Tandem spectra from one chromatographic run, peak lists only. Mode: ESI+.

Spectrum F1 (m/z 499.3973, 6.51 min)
129.0910: 7; 193.1150: 7; 195.0979: 9; 344.0426: 9; 365.1956: 7; 425.3541: 14; 467.3707: 74; 468.3734: 44; 475.4000: 24; 476.4049: 11; 477.4058: 7; 497.3173: 18; 497.4113: 36; 499.3972: 100

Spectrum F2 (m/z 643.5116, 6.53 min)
135.1154: 2; 138.9837: 2; 161.1376: 2; 175.0630: 2; 207.1273: 2; 227.1250: 3; 407.2945: 2; 411.1978: 2; 640.4430: 3; 641.4630: 3; 641.5115: 5; 641.6022: 3; 641.6336: 3; 643.5139: 100

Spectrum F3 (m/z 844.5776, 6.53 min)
117.0891: 11; 307.2636: 6; 352.3767: 5; 447.2960: 6; 469.3479: 5; 503.3053: 5; 795.5462: 5; 841.5799: 10; 841.6257: 7; 842.1135: 6; 842.2391: 7; 842.5746: 8; 842.6187: 8; 844.5800: 100

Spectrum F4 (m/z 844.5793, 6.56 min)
115.0710: 7; 231.1458: 6; 273.7002: 4; 331.7371: 5; 388.2406: 3; 534.8759: 4; 653.9233: 3; 841.5841: 10; 841.6575: 5; 841.9208: 5; 842.1210: 6; 842.6146: 12; 842.9307: 3; 844.5791: 100

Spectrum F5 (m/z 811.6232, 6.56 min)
137.0965: 5; 227.1991: 7; 244.1623: 5; 272.1738: 5; 283.2619: 9; 309.2820: 6; 456.3206: 5; 769.6572: 5; 807.5068: 6; 808.6808: 7; 809.5546: 6; 809.6043: 14; 809.6450: 10; 811.6288: 100

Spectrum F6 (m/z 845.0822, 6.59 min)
124.1230: 5; 195.7994: 6; 215.1452: 7; 233.1739: 7; 307.2584: 6; 505.3333: 8; 737.5082: 7; 834.0923: 6; 841.5975: 8; 841.9103: 11; 842.2465: 7; 842.6013: 13; 842.6556: 6; 845.0786: 100

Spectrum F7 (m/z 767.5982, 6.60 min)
112.0142: 3; 171.1372: 3; 179.0000: 4; 215.1586: 3; 233.1753: 3; 283.2597: 4; 307.2690: 3; 348.9704: 4; 349.2626: 4; 479.3986: 3; 764.1800: 4; 765.4953: 3; 765.5799: 14; 767.5981: 100

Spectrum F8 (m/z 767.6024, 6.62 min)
175.1362: 5; 214.9908: 3; 229.0063: 4; 241.1427: 3; 247.0490: 4; 254.1867: 3; 308.2622: 4; 311.2122: 3; 376.2723: 3; 764.5295: 4; 764.8507: 4; 765.5897: 13; 765.6563: 5; 767.5961: 100

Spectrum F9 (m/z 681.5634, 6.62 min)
117.0874: 21; 255.2694: 46; 291.2131: 17; 307.2653: 23; 313.3109: 88; 314.3090: 24; 337.1047: 46; 365.1373: 100; 366.1498: 40; 607.3903: 16; 621.5298: 83; 622.5353: 57; 679.4373: 31; 679.5474: 78

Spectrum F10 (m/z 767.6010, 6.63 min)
117.0876: 6; 164.9844: 9; 177.1131: 4; 186.1217: 6; 194.9915: 4; 210.9904: 5; 307.2620: 4; 459.2575: 3; 513.3399: 4; 663.4721: 3; 763.5522: 4; 763.8463: 4; 765.5841: 21; 767.5988: 100

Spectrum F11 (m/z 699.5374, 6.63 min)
85.0954: 13; 157.1236: 12; 339.2336: 10; 343.1650: 9; 389.2489: 11; 407.2608: 11; 447.3242: 10; 495.3202: 19; 596.0461: 9; 643.5123: 22; 681.6094: 11; 697.1917: 14; 697.4464: 15; 699.5447: 100

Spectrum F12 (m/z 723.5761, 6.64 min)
117.0857: 5; 307.2640: 5; 383.1471: 5; 495.2650: 9; 551.3291: 15; 552.3311: 5; 607.3951: 14; 608.4095: 6; 663.4543: 52; 664.4441: 16; 665.4600: 8; 685.4296: 9; 721.5660: 8; 723.5751: 100

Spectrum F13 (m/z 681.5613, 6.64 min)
85.0973: 15; 108.0839: 14; 117.0876: 45; 175.1329: 16; 197.2275: 12; 233.1742: 19; 255.2670: 26; 307.2655: 23; 313.3143: 18; 337.1060: 20; 365.1400: 45; 621.5269: 15; 622.5284: 13; 679.5515: 100

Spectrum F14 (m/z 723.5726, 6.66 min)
157.1209: 4; 175.1277: 6; 262.2513: 6; 307.2629: 4; 495.2639: 8; 551.3294: 8; 607.3978: 13; 608.4008: 7; 663.4583: 45; 664.4606: 16; 665.4530: 8; 685.4344: 9; 721.5579: 12; 723.5724: 100

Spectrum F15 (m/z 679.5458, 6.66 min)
85.0957: 9; 197.2276: 17; 255.2701: 17; 256.2788: 10; 313.3098: 26; 337.1100: 34; 338.1123: 9; 365.1376: 49; 366.1402: 22; 367.1444: 10; 621.5217: 17; 661.6599: 9; 677.5301: 9; 679.5510: 100

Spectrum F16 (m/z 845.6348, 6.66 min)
117.0879: 7; 166.1247: 6; 175.1345: 8; 195.1423: 18; 233.1751: 12; 297.1202: 6; 841.5810: 13; 841.6457: 6; 841.9208: 9; 842.2679: 13; 842.6446: 11; 843.5971: 9; 843.6552: 9; 845.6292: 100

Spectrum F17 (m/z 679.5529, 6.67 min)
99.1142: 6; 115.0723: 8; 117.0902: 10; 227.2002: 16; 307.2576: 10; 337.1052: 22; 365.1359: 50; 366.1436: 20; 399.2601: 6; 546.3547: 5; 660.6580: 7; 677.4252: 8; 677.5110: 11; 679.5481: 100

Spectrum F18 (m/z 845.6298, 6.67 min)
101.0549: 6; 117.0858: 7; 137.1043: 6; 175.1356: 9; 186.1236: 6; 198.0867: 7; 244.1705: 7; 254.1908: 8; 281.2496: 10; 438.6813: 6; 447.2743: 7; 841.5978: 7; 841.6412: 10; 845.6326: 100

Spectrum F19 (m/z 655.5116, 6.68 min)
115.0630: 7; 149.0961: 7; 193.1019: 6; 233.0690: 5; 234.1583: 6; 288.0659: 6; 337.1066: 29; 338.0879: 7; 338.1156: 24; 486.3469: 5; 539.0219: 6; 591.5023: 7; 653.5301: 27; 655.5107: 100

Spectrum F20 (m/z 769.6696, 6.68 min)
87.0403: 7; 115.0754: 5; 229.9982: 5; 251.1295: 5; 290.7276: 6; 291.2210: 6; 307.2551: 11; 321.8629: 5; 369.9277: 6; 417.2934: 5; 765.5959: 12; 766.5892: 32; 767.5986: 100; 769.6743: 48

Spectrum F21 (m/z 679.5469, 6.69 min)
175.1337: 6; 197.2258: 6; 227.1992: 9; 233.1792: 5; 307.2703: 8; 313.3111: 8; 337.1034: 25; 338.1151: 8; 365.1355: 50; 366.1355: 10; 409.2787: 8; 677.4932: 6; 677.5344: 10; 679.5465: 100

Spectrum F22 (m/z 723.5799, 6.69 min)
255.2715: 4; 262.2512: 6; 357.3373: 4; 495.2632: 9; 551.3281: 7; 552.3405: 7; 607.3888: 21; 608.4008: 7; 663.4548: 39; 664.4525: 14; 685.4366: 11; 686.4271: 4; 721.5683: 20; 723.5764: 100

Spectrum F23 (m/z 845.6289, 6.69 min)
101.0926: 7; 115.0678: 8; 117.0888: 12; 197.1194: 6; 418.2549: 7; 497.2658: 7; 583.9028: 7; 619.4339: 7; 841.5735: 15; 841.6710: 9; 841.9194: 13; 842.2476: 13; 842.6133: 13; 845.6314: 100

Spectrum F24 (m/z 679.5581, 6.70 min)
99.0747: 17; 175.1277: 13; 197.2253: 17; 233.1718: 10; 255.2648: 14; 264.2723: 12; 307.2602: 22; 313.3161: 11; 337.1075: 41; 365.1370: 100; 366.1337: 18; 676.5406: 16; 676.5969: 11; 677.5289: 46

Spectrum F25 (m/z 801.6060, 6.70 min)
99.0719: 6; 117.0868: 9; 118.9552: 6; 137.1026: 13; 147.1248: 6; 166.1249: 7; 175.1361: 6; 204.1576: 7; 233.1742: 8; 798.6343: 10; 799.5385: 6; 799.6205: 8; 799.6892: 6; 801.6061: 100

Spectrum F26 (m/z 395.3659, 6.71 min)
83.0788: 6; 85.0968: 7; 133.0970: 8; 145.0999: 11; 147.1131: 4; 149.1288: 6; 157.1002: 6; 159.1135: 13; 187.1500: 6; 201.1678: 4; 227.1821: 4; 283.2377: 5; 393.2171: 13; 395.3704: 100

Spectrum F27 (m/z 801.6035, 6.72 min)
108.0820: 5; 117.0911: 16; 137.1123: 5; 175.1266: 11; 204.1500: 3; 244.1679: 4; 278.1458: 4; 291.2090: 3; 335.2474: 4; 378.2547: 3; 797.6151: 7; 798.7362: 4; 799.6248: 5; 801.6131: 100

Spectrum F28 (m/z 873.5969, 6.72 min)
175.1318: 9; 215.1443: 6; 267.1962: 5; 311.2969: 6; 563.3742: 12; 795.5433: 6; 869.6720: 6; 870.6078: 7; 870.6734: 8; 870.7570: 5; 871.1227: 7; 871.6238: 8; 871.6757: 11; 873.6006: 100

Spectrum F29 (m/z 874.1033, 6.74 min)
99.0834: 8; 175.1314: 11; 293.2192: 5; 309.2837: 9; 331.2062: 7; 360.2512: 7; 409.2898: 5; 555.3663: 5; 796.5411: 5; 871.1196: 12; 871.6167: 13; 872.1306: 14; 872.5787: 5; 874.1019: 100

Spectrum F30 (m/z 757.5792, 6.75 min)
99.0414: 3; 117.0871: 6; 133.0896: 3; 159.1396: 3; 171.1356: 8; 273.1824: 3; 283.1226: 4; 337.1064: 4; 753.5827: 3; 754.5731: 5; 755.2772: 3; 755.5939: 24; 755.7111: 3; 757.5822: 100

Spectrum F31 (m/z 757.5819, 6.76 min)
115.0779: 3; 147.1089: 3; 171.1364: 11; 211.9971: 3; 227.2008: 3; 305.8676: 3; 411.3856: 3; 423.3208: 3; 640.9510: 3; 748.5255: 3; 753.5735: 3; 753.6104: 3; 755.5981: 18; 757.5774: 100

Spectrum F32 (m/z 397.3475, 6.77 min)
95.0793: 6; 99.0396: 10; 123.1071: 6; 135.1151: 11; 145.0987: 6; 161.0271: 6; 173.1274: 6; 177.1621: 7; 199.1379: 7; 299.2818: 7; 369.2608: 7; 378.0027: 10; 395.3659: 27; 397.3505: 100

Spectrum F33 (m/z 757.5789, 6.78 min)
171.1206: 4; 171.1381: 5; 203.0375: 4; 233.1850: 4; 267.1838: 4; 317.7052: 4; 365.2825: 3; 398.2407: 4; 753.6214: 4; 754.6188: 6; 755.4929: 4; 755.5470: 3; 755.6072: 8; 757.5776: 100

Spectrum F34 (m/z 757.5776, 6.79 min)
171.1372: 4; 173.1166: 5; 303.2122: 4; 309.2765: 5; 395.3658: 5; 408.2611: 4; 467.3102: 6; 595.3928: 5; 754.5240: 4; 754.5779: 5; 754.6210: 7; 755.5306: 5; 755.5994: 6; 757.5817: 100

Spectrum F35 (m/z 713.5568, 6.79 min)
81.0251: 4; 115.0687: 4; 175.1287: 6; 186.1214: 4; 456.2681: 4; 497.3097: 3; 505.3388: 4; 531.8188: 3; 564.3859: 3; 578.4686: 3; 673.5431: 3; 710.5273: 3; 711.5657: 5; 713.5537: 100

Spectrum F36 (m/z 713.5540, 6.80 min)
99.0763: 3; 157.0996: 3; 171.1386: 7; 175.1326: 7; 198.0054: 3; 291.2279: 3; 332.2741: 3; 344.8751: 3; 380.2444: 3; 474.2902: 3; 622.4426: 3; 710.8066: 4; 711.6100: 7; 713.5538: 100

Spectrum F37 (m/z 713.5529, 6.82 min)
117.0841: 3; 171.1337: 3; 175.1329: 4; 281.2458: 2; 312.2806: 3; 476.3310: 2; 709.6050: 3; 710.4745: 4; 710.6084: 4; 711.1439: 3; 711.5016: 4; 711.5815: 8; 711.6085: 9; 713.5541: 100

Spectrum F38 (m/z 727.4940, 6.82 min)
117.0881: 9; 179.0429: 6; 269.1477: 6; 299.2902: 6; 368.9828: 7; 664.4553: 9; 666.4698: 7; 685.4366: 14; 723.5723: 6; 724.5867: 10; 724.6503: 9; 725.0100: 9; 725.5076: 17; 725.5886: 100

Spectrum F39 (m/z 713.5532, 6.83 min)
117.0867: 5; 171.1417: 3; 175.1336: 5; 227.2030: 3; 233.1697: 2; 253.8368: 3; 433.3047: 4; 505.3340: 3; 709.6575: 3; 710.8036: 3; 711.4703: 3; 711.5704: 10; 711.7904: 5; 713.5530: 100

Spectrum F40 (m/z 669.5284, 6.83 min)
227.1607: 3; 261.1408: 4; 281.1089: 4; 297.2722: 3; 339.2307: 16; 340.2315: 7; 397.2290: 4; 465.3323: 4; 507.4201: 8; 666.5615: 4; 666.7060: 3; 667.3906: 4; 667.5092: 6; 669.5273: 100

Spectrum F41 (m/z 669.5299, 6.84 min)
228.2051: 2; 325.2146: 3; 429.0965: 3; 497.3436: 2; 507.4159: 3; 508.4130: 2; 633.5499: 2; 643.5928: 4; 644.5897: 3; 667.4188: 3; 667.4879: 3; 667.5323: 3; 667.5596: 4; 669.5254: 100

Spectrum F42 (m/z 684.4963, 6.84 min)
108.0822: 100; 115.0722: 27; 117.0857: 58; 133.0841: 26; 159.1362: 22; 166.1245: 24; 175.1330: 74; 176.1349: 23; 233.1754: 50; 256.2741: 21; 425.3093: 24; 483.3570: 20; 681.5820: 19; 682.5790: 27

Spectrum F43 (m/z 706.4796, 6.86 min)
117.0840: 22; 157.1217: 17; 171.1338: 12; 227.2028: 57; 248.1703: 11; 273.1874: 11; 283.2714: 19; 365.1354: 30; 496.8311: 10; 555.3705: 11; 702.5562: 32; 703.5601: 29; 704.4867: 14; 706.4839: 100

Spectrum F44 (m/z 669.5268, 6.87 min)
117.0887: 2; 145.1013: 2; 171.1322: 2; 173.1127: 2; 191.1980: 2; 228.9974: 2; 233.1579: 6; 267.1693: 2; 339.2274: 3; 507.4182: 3; 666.5816: 2; 667.4480: 2; 667.5432: 7; 669.5240: 100

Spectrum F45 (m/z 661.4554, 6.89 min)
227.2010: 24; 229.1279: 9; 237.1047: 14; 251.1540: 10; 309.2888: 9; 400.1638: 10; 495.2611: 37; 551.3356: 59; 552.3129: 12; 585.4736: 18; 607.3901: 44; 608.4017: 33; 659.4882: 18; 661.4525: 100

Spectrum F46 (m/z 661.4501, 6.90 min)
87.0366: 32; 108.0852: 23; 171.1360: 45; 227.2012: 66; 495.2640: 73; 496.2679: 25; 551.3268: 63; 552.3273: 37; 607.3856: 85; 608.3948: 35; 658.5240: 32; 659.4722: 35; 659.5168: 41; 661.4438: 100

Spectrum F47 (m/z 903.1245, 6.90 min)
117.0884: 24; 255.2465: 10; 277.2334: 11; 395.2356: 11; 435.1929: 10; 505.8373: 11; 508.3498: 13; 858.0350: 11; 899.6493: 24; 899.7032: 20; 900.2986: 12; 900.6769: 10; 901.6114: 26; 903.1251: 100

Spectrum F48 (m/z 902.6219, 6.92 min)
89.0537: 8; 99.0776: 8; 133.0840: 8; 151.1109: 10; 180.9867: 8; 255.2247: 9; 277.1324: 8; 334.2178: 8; 360.2520: 11; 876.6132: 8; 899.6905: 12; 900.6159: 10; 900.9360: 12; 902.6175: 100

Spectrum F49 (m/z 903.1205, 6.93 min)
175.1298: 6; 215.1411: 6; 244.1637: 5; 305.1689: 5; 563.3729: 7; 679.4485: 5; 737.5113: 11; 891.6729: 5; 899.5506: 5; 899.6912: 5; 900.1332: 9; 900.6619: 7; 901.6057: 7; 903.1223: 100

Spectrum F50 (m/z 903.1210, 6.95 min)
294.9355: 6; 433.2871: 5; 473.2848: 5; 563.3908: 5; 790.5446: 7; 899.6884: 8; 899.9266: 6; 900.1575: 12; 900.2974: 7; 900.6252: 6; 900.6710: 11; 901.1304: 12; 901.6116: 21; 903.1270: 100

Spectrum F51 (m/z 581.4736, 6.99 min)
83.0746: 4; 85.0967: 4; 128.1112: 4; 149.1272: 7; 165.1619: 5; 207.1300: 4; 299.0697: 5; 299.2609: 5; 299.3065: 5; 340.3284: 5; 579.3490: 6; 579.4735: 5; 579.5376: 5; 581.4777: 100

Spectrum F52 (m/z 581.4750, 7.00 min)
171.1311: 5; 227.2078: 5; 237.0877: 5; 267.1131: 7; 411.3476: 4; 411.3739: 5; 431.2456: 5; 441.3667: 5; 541.1060: 4; 545.2529: 5; 562.4709: 4; 579.3635: 4; 579.5197: 7; 581.4794: 100

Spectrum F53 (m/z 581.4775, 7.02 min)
115.9636: 6; 256.1732: 4; 395.3643: 6; 411.3120: 7; 411.3635: 10; 412.3607: 6; 414.2375: 4; 433.3923: 5; 500.4194: 5; 558.0261: 8; 578.4240: 8; 579.2552: 5; 579.3640: 5; 581.4735: 100

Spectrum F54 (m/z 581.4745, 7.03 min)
165.0901: 9; 236.1441: 7; 287.1918: 9; 295.2903: 7; 310.3181: 9; 395.3882: 11; 411.3611: 11; 411.3940: 8; 535.5190: 9; 557.9875: 9; 565.1142: 8; 578.5910: 8; 579.4793: 14; 581.4691: 100

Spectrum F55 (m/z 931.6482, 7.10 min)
87.0390: 7; 157.1171: 6; 199.1628: 10; 224.0689: 8; 225.1160: 7; 236.1672: 8; 249.1889: 8; 547.4472: 7; 554.3319: 9; 593.3478: 7; 609.9302: 8; 701.0293: 7; 929.1503: 9; 931.6407: 100

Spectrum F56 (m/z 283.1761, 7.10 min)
89.0630: 33; 93.0647: 49; 127.0719: 43; 133.0795: 87; 145.1046: 51; 232.1072: 34; 233.8734: 37; 233.8996: 72; 238.8984: 68; 251.9082: 71; 256.8922: 34; 261.8937: 79; 279.8976: 100; 283.1779: 76

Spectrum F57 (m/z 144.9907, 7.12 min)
100.0343: 2; 102.0400: 1; 103.9517: 1; 114.9525: 2; 116.9687: 2; 121.9627: 100; 122.9676: 5; 123.8972: 1; 123.9616: 5; 131.9601: 18; 133.9715: 1

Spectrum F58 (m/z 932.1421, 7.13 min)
175.1275: 10; 240.9708: 8; 262.2405: 9; 280.2299: 8; 439.9549: 9; 483.0417: 13; 515.8190: 9; 551.2571: 10; 795.4158: 11; 853.5809: 9; 928.1615: 8; 929.5945: 10; 930.6240: 10; 932.1429: 100

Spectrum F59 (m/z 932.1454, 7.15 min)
385.1938: 7; 389.2834: 8; 409.2963: 8; 418.2855: 7; 446.0828: 11; 498.1327: 8; 551.8857: 9; 665.0129: 8; 900.5460: 7; 929.1809: 14; 929.6635: 20; 929.7690: 7; 930.1281: 8; 932.1494: 100

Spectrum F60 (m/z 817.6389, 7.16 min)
99.0728: 19; 157.1254: 30; 175.1286: 12; 233.1703: 12; 325.8815: 13; 351.8966: 9; 438.8094: 10; 498.8130: 11; 554.3793: 13; 583.4076: 10; 768.0385: 10; 813.6286: 13; 815.6597: 10; 817.6362: 100

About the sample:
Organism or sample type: Homo sapiens
Mass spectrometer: maXis
Material: skin
Clinical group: healthy
Dataset: DrugMetabolism
Keywords: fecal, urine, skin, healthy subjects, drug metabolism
